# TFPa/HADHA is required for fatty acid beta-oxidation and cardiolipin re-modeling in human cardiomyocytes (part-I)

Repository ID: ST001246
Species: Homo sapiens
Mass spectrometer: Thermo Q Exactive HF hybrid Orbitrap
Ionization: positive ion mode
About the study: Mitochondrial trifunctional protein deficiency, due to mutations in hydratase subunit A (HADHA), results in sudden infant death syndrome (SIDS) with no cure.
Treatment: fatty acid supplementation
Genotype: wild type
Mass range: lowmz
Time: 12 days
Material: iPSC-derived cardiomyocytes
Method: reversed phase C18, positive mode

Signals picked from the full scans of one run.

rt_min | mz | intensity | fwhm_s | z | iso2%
0.56 | 290.074 | 4.6e5 | 2 | - | -
0.56 | 283.180 | 3.0e5 | 5 | - | -
0.56 | 261.110 | 3.0e5 | 2 | - | -
0.56 | 277.264 | 2.5e5 | 1 | - | -
0.56 | 292.175 | 2.3e5 | 2 | - | -
0.56 | 284.185 | 2.3e5 | 2 | - | -
0.56 | 239.128 | 2.2e5 | 2 | - | -
0.56 | 203.121 | 1.8e5 | 2 | - | -
0.56 | 268.193 | 1.5e6 | 7 | - | -
0.56 | 368.279 | 7.5e5 | 2 | 1 | -
0.56 | 340.248 | 5.8e5 | 3 | 1 | -
0.56 | 366.264 | 2.9e5 | 10 | 1 | -
0.56 | 273.091 | 1.9e5 | 2 | - | -
0.57 | 345.203 | 4.7e5 | 3 | 1 | -
0.57 | 305.211 | 3.2e5 | 2 | - | -
0.57 | 236.167 | 3.1e5 | 11 | - | -
0.58 | 432.237 | 3.2e5 | 2 | 1 | -
0.58 | 342.264 | 2.5e5 | 2 | - | -
0.58 | 404.207 | 1.9e5 | 2 | - | -
0.59 | 351.300 | 3.7e5 | 2 | 1 | -
0.59 | 302.144 | 3.1e5 | 10 | - | -
0.59 | 294.243 | 2.8e5 | 4 | - | -
0.59 | 278.893 | 1.9e5 | 9 | - | -
0.59 | 314.269 | 2.7e5 | 2 | 1 | -
0.59 | 243.243 | 1.7e5 | 2 | - | -
0.60 | 336.250 | 3.6e5 | 2 | 1 | -
0.60 | 357.311 | 2.1e5 | 3 | - | -
0.60 | 359.326 | 1.8e5 | 3 | - | -
0.60 | 386.289 | 1.7e5 | 1 | - | -
0.62 | 420.296 | 1.4e6 | 2 | - | -
0.62 | 444.295 | 9.2e5 | 3 | - | -
0.62 | 304.213 | 8.2e5 | 3 | - | -
0.62 | 192.131 | 5.6e5 | 2 | - | -
0.63 | 436.316 | 1.9e6 | 2 | - | -
0.63 | 225.196 | 1.5e6 | 2 | - | -
0.63 | 402.959 | 1.4e6 | 2 | - | -
0.63 | 383.956 | 1.3e6 | 2 | - | -
0.63 | 838.613 | 4.5e5 | 2 | - | -
0.64 | 435.332 | 9.6e5 | 3 | - | -
0.65 | 368.279 | 1.8e6 | 3 | - | -
0.66 | 125.986 | 3.5e5 | 35 | - | -
0.67 | 460.269 | 2.0e6 | 2 | 1 | -
0.67 | 432.238 | 1.4e6 | 2 | 1 | -
0.67 | 415.211 | 1.2e6 | 2 | - | -
0.67 | 194.117 | 5.2e5 | 108 | - | -
0.68 | 407.301 | 1.9e6 | 2 | 1 | -
0.68 | 388.305 | 6.1e5 | 2 | 1 | -
0.68 | 390.275 | 4.6e5 | 2 | - | -
0.70 | 228.268 | 8.0e5 | 1 | - | -
0.70 | 442.400 | 6.8e5 | 1 | - | -
0.70 | 385.317 | 5.8e5 | 1 | 1 | -
0.70 | 216.195 | 3.8e5 | 1 | - | -
0.71 | 363.262 | 1.2e6 | 2 | - | -
0.71 | 339.228 | 1.8e5 | 3 | - | -
0.71 | 213.185 | 1.8e5 | 3 | - | -
0.71 | 244.263 | 2.4e5 | 3 | - | -
0.72 | 241.173 | 1.9e6 | 2 | 1 | -
0.72 | 316.284 | 1.6e6 | 2 | 1 | -
0.72 | 361.342 | 1.2e6 | 2 | 1 | -
0.72 | 338.266 | 1.2e6 | 2 | 1 | -
0.72 | 298.274 | 6.5e5 | 2 | 1 | -
0.72 | 360.180 | 6.0e5 | 1 | - | -
0.72 | 149.060 | 5.2e5 | 3 | - | -
0.72 | 337.104 | 4.6e5 | 1 | - | -
0.72 | 315.122 | 2.6e5 | 1 | - | -
0.72 | 363.301 | 2.3e5 | 3 | - | -
0.73 | 288.289 | 7.8e5 | 3 | - | -
0.73 | 230.248 | 6.9e5 | 1 | - | -
0.73 | 227.200 | 4.6e5 | 2 | - | -
0.73 | 272.258 | 2.2e5 | 2 | - | -
0.73 | 270.243 | 2.2e5 | 2 | - | -
0.73 | 283.180 | 1.8e5 | 28 | 1 | -
0.74 | 313.321 | 2.0e6 | 2 | - | -
0.74 | 396.311 | 1.1e6 | 1 | - | -
0.74 | 437.312 | 1.1e6 | 1 | - | -
0.74 | 493.375 | 9.7e5 | 1 | - | -
0.74 | 340.295 | 8.5e5 | 2 | - | -
0.74 | 294.243 | 7.7e5 | 2 | - | -
0.74 | 414.321 | 6.8e5 | 2 | - | -
0.74 | 261.221 | 5.5e5 | 2 | - | -
0.74 | 383.363 | 4.7e5 | 3 | - | -
0.74 | 296.258 | 3.0e5 | 2 | - | -
0.74 | 280.263 | 3.0e5 | 2 | - | -
0.74 | 339.300 | 2.7e5 | 1 | - | -
0.74 | 343.332 | 2.4e5 | 1 | - | -
0.74 | 377.316 | 2.3e5 | 1 | - | -
0.74 | 305.259 | 2.2e5 | 2 | - | -
0.74 | 355.306 | 2.1e5 | 4 | - | -
0.74 | 358.295 | 1.7e5 | 2 | - | -
0.74 | 320.256 | 1.6e5 | 1 | - | -
0.75 | 259.147 | 4.6e5 | 44 | - | -
0.79 | 331.217 | 6.8e5 | 5 | - | -
0.82 | 460.269 | 5.2e5 | 4 | 1 | -
0.82 | 432.238 | 3.7e5 | 4 | 1 | -
0.82 | 415.211 | 2.5e5 | 4 | 1 | -
0.83 | 274.035 | 1.9e5 | 2 | - | -
0.84 | 220.934 | 2.5e5 | 34 | - | -
0.85 | 396.311 | 1.8e6 | 3 | 1 | 4
0.85 | 233.112 | 2.7e5 | 6 | - | -
0.85 | 227.200 | 1.7e5 | 4 | - | -
0.87 | 440.337 | 1.6e5 | 4 | 1 | -
0.87 | 298.274 | 2.0e5 | 5 | - | -
0.88 | 214.074 | 2.6e5 | 23 | - | -
0.91 | 294.243 | 4.3e5 | 9 | 1 | -
0.91 | 339.300 | 1.8e5 | 9 | - | -
0.92 | 346.237 | 1.9e5 | 3 | - | -
0.93 | 374.268 | 2.0e5 | 2 | 1 | -
0.95 | 556.282 | 1.3e6 | 3 | 1 | 9
0.95 | 511.224 | 9.0e5 | 3 | 1 | -
0.95 | 533.206 | 7.4e5 | 3 | 1 | 9
0.95 | 316.227 | 5.9e5 | 3 | 1 | -
0.95 | 344.258 | 5.3e5 | 3 | 1 | -
0.95 | 555.262 | 2.0e5 | 3 | - | -
0.95 | 549.180 | 1.7e5 | 3 | 1 | -
0.95 | 796.490 | 1.7e5 | 2 | 1 | -
0.95 | 528.251 | 1.7e5 | 3 | 1 | -
0.97 | 320.256 | 1.4e6 | 4 | 1 | -
0.97 | 129.102 | 4.9e5 | 25 | - | -
0.97 | 200.201 | 4.0e5 | 2 | - | -
0.97 | 294.206 | 2.5e5 | 3 | - | -
0.97 | 342.311 | 2.3e5 | 4 | - | -
0.97 | 263.237 | 2.1e5 | 4 | - | -
0.98 | 416.337 | 1.1e6 | 3 | 1 | 7
0.99 | 422.326 | 1.6e6 | 5 | 1 | 6
0.99 | 412.321 | 3.4e5 | 2 | 1 | -
1.00 | 422.374 | 1.1e6 | 3 | 1 | -
1.00 | 144.982 | 3.6e5 | 71 | - | -
1.02 | 544.340 | 6.4e5 | 3 | 1 | -
1.02 | 267.172 | 1.7e5 | 2 | - | -
1.02 | 228.268 | 1.8e5 | 3 | - | -
1.03 | 296.258 | 1.8e6 | 5 | 1 | -
1.03 | 520.340 | 5.3e5 | 3 | 1 | -
1.04 | 341.316 | 1.1e6 | 5 | 1 | -
1.04 | 318.240 | 5.7e5 | 4 | 1 | -
1.04 | 502.293 | 2.9e5 | 2 | 1 | -
1.04 | 383.363 | 1.9e5 | 3 | - | -
1.06 | 214.070 | 1.7e5 | 4 | - | -
1.06 | 318.300 | 3.9e5 | 3 | 1 | -
1.09 | 358.201 | 6.7e5 | 2 | 1 | -
1.09 | 313.143 | 5.7e5 | 2 | 1 | -
1.09 | 335.125 | 1.8e5 | 2 | - | -
1.11 | 371.249 | 3.8e5 | 2 | 1 | -
1.11 | 307.217 | 3.2e5 | 3 | 1 | -
1.12 | 442.352 | 9.5e5 | 4 | 1 | -
1.12 | 184.099 | 7.8e5 | 2 | 1 | -
1.12 | 185.107 | 3.8e5 | 2 | - | -
1.13 | 466.293 | 1.0e6 | 2 | 1 | 3
1.13 | 520.339 | 3.2e5 | 3 | 1 | -
1.13 | 488.274 | 1.8e5 | 3 | 1 | -
1.14 | 284.295 | 6.5e5 | 3 | 1 | -
1.15 | 196.161 | 1.8e5 | 26 | - | -
1.16 | 572.334 | 3.5e5 | 3 | 1 | -
1.16 | 298.347 | 2.5e5 | 3 | - | -
1.16 | 398.305 | 2.0e5 | 3 | 1 | -
1.16 | 276.232 | 1.8e5 | 3 | - | -
1.17 | 322.272 | 2.1e6 | 3 | 1 | -
1.17 | 386.326 | 2.8e5 | 3 | 1 | -
1.18 | 282.279 | 1.2e6 | 3 | 1 | -
1.19 | 298.274 | 1.2e6 | 3 | 1 | -
1.19 | 343.332 | 6.5e5 | 3 | 1 | -
1.19 | 320.256 | 3.7e5 | 3 | 1 | 8
1.19 | 373.306 | 2.7e5 | 3 | 1 | -
1.20 | 530.288 | 5.5e5 | 3 | 1 | -
1.20 | 345.348 | 1.8e5 | 3 | - | -
1.20 | 247.227 | 7.5e5 | 2 | 1 | -
1.20 | 124.087 | 4.2e5 | 42 | - | -
1.20 | 292.284 | 3.2e5 | 2 | - | -
1.20 | 264.253 | 3.1e5 | 3 | - | -
1.20 | 340.184 | 2.6e5 | 2 | - | -
1.21 | 196.180 | 1.8e5 | 22 | - | -
1.22 | 568.215 | 3.0e5 | 3 | 1 | 33
1.22 | 538.272 | 2.0e5 | 2 | - | -
1.23 | 488.275 | 1.8e6 | 3 | 1 | 5
1.23 | 496.340 | 1.2e6 | 3 | 1 | 5
1.23 | 510.257 | 9.6e5 | 3 | 1 | -
1.24 | 332.331 | 2.5e5 | 3 | 1 | -
1.25 | 152.047 | 3.9e5 | 107 | - | -
1.25 | 172.133 | 1.7e5 | 5 | - | -
1.26 | 298.274 | 1.6e6 | 5 | 1 | -
1.26 | 343.332 | 1.5e6 | 6 | 1 | -
1.26 | 320.256 | 6.9e5 | 5 | - | -
1.26 | 342.311 | 2.1e5 | 5 | - | -
1.26 | 385.379 | 2.0e5 | 2 | - | -
1.27 | 398.326 | 3.8e5 | 6 | 1 | -
1.28 | 129.102 | 4.5e5 | 26 | - | -
1.28 | 474.358 | 2.1e5 | 2 | 1 | -
1.30 | 280.263 | 1.0e6 | 3 | 1 | -
1.31 | 327.152 | 3.8e5 | 3 | 1 | -
1.31 | 198.177 | 2.3e5 | 41 | - | -
1.33 | 302.305 | 6.4e5 | 3 | 1 | -
1.33 | 324.287 | 2.1e5 | 3 | - | -
1.36 | 518.322 | 1.3e6 | 3 | 1 | 6
1.36 | 576.280 | 2.8e5 | 3 | 1 | 25
1.36 | 124.082 | 1.9e5 | 3 | - | -
1.37 | 522.355 | 1.5e6 | 3 | 1 | 6
1.38 | 454.292 | 1.7e5 | 3 | - | -
1.39 | 330.337 | 2.9e5 | 3 | - | -
1.39 | 198.177 | 2.2e5 | 7 | - | -
1.40 | 450.358 | 1.3e6 | 3 | 1 | 5
1.45 | 166.097 | 5.1e5 | 161 | - | -
1.45 | 286.310 | 1.8e5 | 3 | - | -
1.46 | 422.324 | 2.1e5 | 3 | - | -
1.47 | 374.301 | 3.0e5 | 3 | 1 | -
1.47 | 153.091 | 2.4e5 | 3 | - | -
1.47 | 417.368 | 2.1e5 | 2 | - | -
1.48 | 228.232 | 1.6e6 | 3 | 1 | -
1.48 | 352.246 | 6.8e5 | 3 | 1 | -
1.48 | 170.117 | 6.7e5 | 3 | 1 | -
1.48 | 172.133 | 5.4e5 | 3 | 1 | -
1.50 | 444.368 | 5.7e5 | 5 | 1 | -
1.50 | 214.099 | 5.5e5 | 4 | - | -
1.53 | 360.253 | 4.3e5 | 3 | 1 | -
1.53 | 532.337 | 2.6e5 | 3 | - | -
1.53 | 601.334 | 1.7e5 | 3 | - | -
1.54 | 284.331 | 1.2e6 | 3 | 1 | -
1.54 | 480.309 | 2.3e5 | 3 | 1 | -
1.54 | 480.345 | 9.1e5 | 3 | 1 | -
1.55 | 450.358 | 5.5e5 | 3 | 1 | -
1.55 | 370.295 | 1.8e5 | 3 | - | -
1.55 | 135.084 | 1.7e5 | 15 | - | -
1.57 | 330.243 | 5.2e5 | 3 | 1 | -
1.57 | 286.310 | 1.8e5 | 4 | - | -
1.58 | 131.163 | 5.4e5 | 3 | - | -
1.58 | 270.315 | 4.3e5 | 2 | - | -
1.60 | 438.297 | 1.2e6 | 3 | 1 | -
1.60 | 482.360 | 9.3e5 | 3 | 1 | -
1.60 | 172.133 | 8.2e5 | 2 | - | -
1.60 | 352.246 | 6.4e5 | 2 | 1 | -
1.60 | 402.358 | 6.0e5 | 2 | 1 | -
1.60 | 304.300 | 4.5e5 | 2 | 1 | -
1.60 | 129.102 | 4.4e5 | 26 | - | -
1.60 | 124.087 | 3.9e5 | 26 | - | -
1.60 | 188.128 | 3.4e5 | 2 | - | -
1.60 | 460.280 | 2.6e5 | 2 | - | -
1.60 | 170.117 | 2.6e5 | 3 | - | -
1.60 | 374.301 | 2.5e5 | 2 | - | -
1.60 | 482.262 | 2.2e5 | 2 | - | -
1.60 | 448.339 | 1.8e5 | 2 | - | -
1.60 | 388.188 | 1.7e5 | 3 | - | -
1.61 | 300.144 | 5.0e5 | 108 | - | -
1.64 | 476.373 | 9.6e5 | 3 | 1 | 3
1.64 | 538.350 | 2.2e5 | 3 | 1 | -
1.65 | 254.248 | 1.9e5 | 3 | - | -
1.66 | 326.378 | 6.3e5 | 2 | 1 | -
1.69 | 590.296 | 8.2e5 | 3 | 1 | 29
1.69 | 127.586 | 7.8e5 | 3 | - | -
1.69 | 127.589 | 5.1e5 | 3 | - | -
1.69 | 600.325 | 3.6e5 | 3 | 1 | -
1.69 | 127.837 | 2.2e5 | 3 | - | -
1.69 | 594.307 | 2.1e5 | 3 | 1 | -
1.69 | 584.279 | 1.7e5 | 3 | - | -
1.69 | 506.361 | 4.0e5 | 2 | 1 | -
1.69 | 648.254 | 2.9e5 | 3 | 1 | 44
1.69 | 279.251 | 1.9e5 | 9 | - | -
1.69 | 470.384 | 1.7e5 | 5 | - | -
1.69 | 642.237 | 1.7e5 | 2 | - | -
1.70 | 346.240 | 2.3e5 | 4 | - | -
1.70 | 331.217 | 2.3e5 | 2 | - | -
1.70 | 196.159 | 1.9e5 | 24 | - | -
1.70 | 347.248 | 1.9e5 | 2 | - | -
1.72 | 395.400 | 1.8e6 | 3 | 1 | 3
1.73 | 196.180 | 1.6e5 | 16 | - | -
1.74 | 278.248 | 7.7e5 | 9 | - | -
1.74 | 323.305 | 3.8e5 | 9 | 1 | -
1.75 | 464.314 | 5.2e5 | 4 | 1 | -
1.75 | 508.376 | 3.8e5 | 3 | 1 | -
1.75 | 486.295 | 1.9e5 | 3 | - | -
1.76 | 330.337 | 2.5e5 | 3 | - | -
1.77 | 452.373 | 1.9e6 | 3 | 1 | 7
1.79 | 414.358 | 2.2e5 | 3 | - | -
1.83 | 278.893 | 2.4e5 | 45 | - | -
1.83 | 330.198 | 1.8e5 | 2 | - | -
1.86 | 340.295 | 2.3e5 | 4 | - | -
1.87 | 297.290 | 1.1e6 | 3 | 1 | -
1.87 | 324.301 | 5.8e5 | 5 | 1 | -
1.87 | 184.170 | 4.0e5 | 3 | - | -
1.87 | 224.201 | 3.9e5 | 4 | - | -
1.87 | 367.368 | 3.3e5 | 4 | - | -
1.87 | 170.154 | 2.9e5 | 3 | - | -
1.87 | 381.384 | 2.8e5 | 4 | - | -
1.87 | 581.501 | 2.7e5 | 4 | - | -
1.87 | 142.123 | 2.1e5 | 3 | - | -
1.87 | 353.352 | 2.0e5 | 3 | - | -
1.87 | 182.154 | 1.8e5 | 3 | - | -
1.87 | 245.226 | 1.5e6 | 3 | 1 | -
1.87 | 364.216 | 4.3e5 | 3 | - | -
1.87 | 210.185 | 2.9e5 | 3 | - | -
1.87 | 156.138 | 2.9e5 | 3 | - | -
1.88 | 432.203 | 2.0e5 | 3 | - | -
1.89 | 318.219 | 6.1e5 | 5 | - | -
1.89 | 146.063 | 1.9e5 | 15 | - | -
1.89 | 421.415 | 4.0e5 | 3 | 1 | -
1.89 | 524.371 | 3.8e5 | 3 | 1 | -
1.91 | 131.162 | 7.2e5 | 12 | - | -
1.93 | 187.057 | 3.1e5 | 33 | - | -
1.93 | 135.084 | 2.0e5 | 9 | - | -
1.94 | 401.266 | 2.1e6 | 3 | 1 | 5
1.94 | 141.000 | 1.9e6 | 5 | - | -
1.94 | 131.162 | 6.2e5 | 4 | - | -
1.94 | 529.357 | 3.4e5 | 3 | 1 | -
1.94 | 426.357 | 2.7e5 | 4 | 1 | -
1.94 | 124.087 | 3.5e5 | 11 | - | -
1.94 | 480.157 | 2.1e5 | 2 | 1 | -
1.94 | 463.130 | 2.0e5 | 2 | - | -
1.95 | 288.922 | 2.6e5 | 45 | - | -
1.97 | 129.102 | 5.0e5 | 25 | 1 | -
1.98 | 559.520 | 1.8e5 | 3 | 1 | -
1.99 | 124.087 | 3.8e5 | 25 | - | -
1.99 | 377.266 | 3.4e5 | 3 | 1 | -
2.00 | 196.159 | 1.9e5 | 42 | - | -
2.01 | 135.084 | 1.8e5 | 4 | - | -
2.02 | 401.266 | 3.9e5 | 3 | 1 | -
2.02 | 544.368 | 1.8e5 | 2 | 1 | -
2.04 | 360.362 | 3.8e5 | 2 | 1 | -
2.04 | 317.115 | 1.8e5 | 21 | - | -
2.05 | 300.290 | 2.7e5 | 3 | 1 | -
2.06 | 141.000 | 2.0e6 | 4 | - | -
2.07 | 196.161 | 1.8e5 | 32 | - | -
2.08 | 546.353 | 6.1e5 | 3 | 1 | -
2.10 | 358.368 | 2.3e5 | 4 | 1 | -
2.11 | 198.177 | 2.4e5 | 47 | - | -
2.11 | 377.266 | 2.4e5 | 3 | - | -
2.12 | 195.123 | 2.2e5 | 106 | - | -
2.12 | 478.389 | 1.7e5 | 5 | - | -
2.14 | 482.324 | 9.1e5 | 3 | 1 | -
2.14 | 504.306 | 2.7e5 | 3 | 1 | -
2.14 | 526.288 | 1.8e5 | 3 | - | -
2.15 | 141.000 | 1.8e6 | 5 | - | -
2.17 | 156.113 | 8.0e5 | 120 | - | -
2.18 | 135.084 | 2.2e5 | 11 | - | -
2.19 | 314.342 | 3.0e5 | 3 | - | -
2.20 | 141.000 | 2.0e6 | 2 | - | -
2.20 | 570.457 | 1.7e5 | 3 | 1 | -
2.21 | 526.431 | 3.0e5 | 3 | 1 | -
2.22 | 214.080 | 7.8e5 | 18 | - | -
2.23 | 482.405 | 5.0e5 | 3 | 1 | -
2.24 | 438.379 | 9.5e5 | 3 | 1 | 13
2.25 | 410.262 | 9.6e5 | 3 | 1 | -
2.25 | 301.321 | 9.1e5 | 3 | 1 | -
2.25 | 387.279 | 7.9e5 | 3 | 1 | -
2.25 | 394.353 | 7.7e5 | 3 | 1 | -
2.25 | 350.326 | 5.8e5 | 3 | 1 | -
2.25 | 533.502 | 5.0e5 | 2 | 1 | -
2.25 | 297.290 | 4.4e5 | 4 | 1 | -
2.25 | 316.296 | 2.6e5 | 4 | - | -
2.25 | 469.345 | 1.7e5 | 2 | - | -
2.26 | 333.300 | 2.0e5 | 3 | - | -
2.26 | 403.282 | 1.8e5 | 3 | - | -
2.26 | 306.300 | 1.6e5 | 3 | - | -
2.27 | 312.362 | 3.2e5 | 3 | 1 | -
2.29 | 196.180 | 1.8e5 | 32 | - | -
2.30 | 325.220 | 9.2e5 | 107 | - | -
2.32 | 424.263 | 1.0e6 | 3 | 1 | -
2.33 | 452.295 | 4.6e5 | 3 | 1 | -
2.33 | 214.070 | 1.8e5 | 15 | - | -
2.35 | 508.376 | 2.0e5 | 4 | - | -
2.36 | 286.229 | 8.9e5 | 3 | 1 | -
2.36 | 269.226 | 7.5e5 | 3 | 1 | -
2.36 | 380.279 | 3.2e5 | 34 | - | -
2.36 | 259.147 | 4.1e5 | 27 | - | -
2.37 | 131.163 | 6.7e5 | 3 | 1 | -
2.37 | 187.061 | 5.1e5 | 106 | - | -
2.37 | 430.389 | 5.1e5 | 3 | 1 | -
2.37 | 129.102 | 4.1e5 | 2 | 1 | -
2.37 | 258.097 | 1.9e5 | 34 | - | -
2.38 | 302.144 | 6.6e5 | 33 | - | -
2.38 | 317.115 | 1.7e5 | 9 | - | -
2.39 | 353.266 | 3.2e5 | 4 | 1 | -
2.42 | 342.311 | 2.6e5 | 3 | - | -
2.42 | 510.392 | 1.9e5 | 4 | - | -
2.43 | 488.311 | 3.7e5 | 3 | - | -
2.43 | 502.206 | 2.2e5 | 4 | - | -
2.43 | 477.441 | 1.7e5 | 3 | - | -
2.44 | 466.329 | 1.7e6 | 3 | 1 | -
2.44 | 326.316 | 5.2e5 | 4 | - | -
2.44 | 647.502 | 4.0e5 | 3 | 1 | -
2.44 | 279.746 | 2.8e5 | 2 | - | -
2.44 | 288.109 | 2.0e5 | 3 | - | -
2.44 | 240.232 | 1.9e5 | 3 | - | -
2.45 | 140.885 | 1.5e6 | 3 | - | -
2.45 | 140.888 | 9.1e5 | 3 | - | -
2.45 | 283.263 | 8.0e5 | 3 | - | -
2.45 | 288.287 | 6.0e5 | 3 | - | -
2.45 | 141.136 | 5.7e5 | 3 | - | -
2.45 | 226.216 | 5.5e5 | 4 | - | -
2.45 | 728.617 | 3.7e5 | 2 | 1 | -
2.45 | 141.139 | 3.6e5 | 3 | - | -
2.46 | 247.242 | 1.6e6 | 3 | 1 | -
2.46 | 299.306 | 1.6e6 | 3 | 1 | -
2.46 | 495.361 | 6.7e5 | 3 | 1 | -
2.46 | 212.201 | 4.1e5 | 3 | - | -
2.46 | 160.023 | 4.0e5 | 6 | - | -
2.46 | 184.170 | 2.9e5 | 2 | - | -
2.46 | 408.293 | 1.2e6 | 2 | - | -
2.46 | 131.162 | 8.4e5 | 6 | - | -
2.46 | 366.231 | 4.9e5 | 5 | - | -
2.46 | 434.219 | 4.5e5 | 4 | - | -
2.46 | 320.235 | 3.9e5 | 5 | - | -
2.46 | 170.154 | 3.0e5 | 3 | - | -
2.49 | 135.084 | 2.4e5 | 8 | - | -
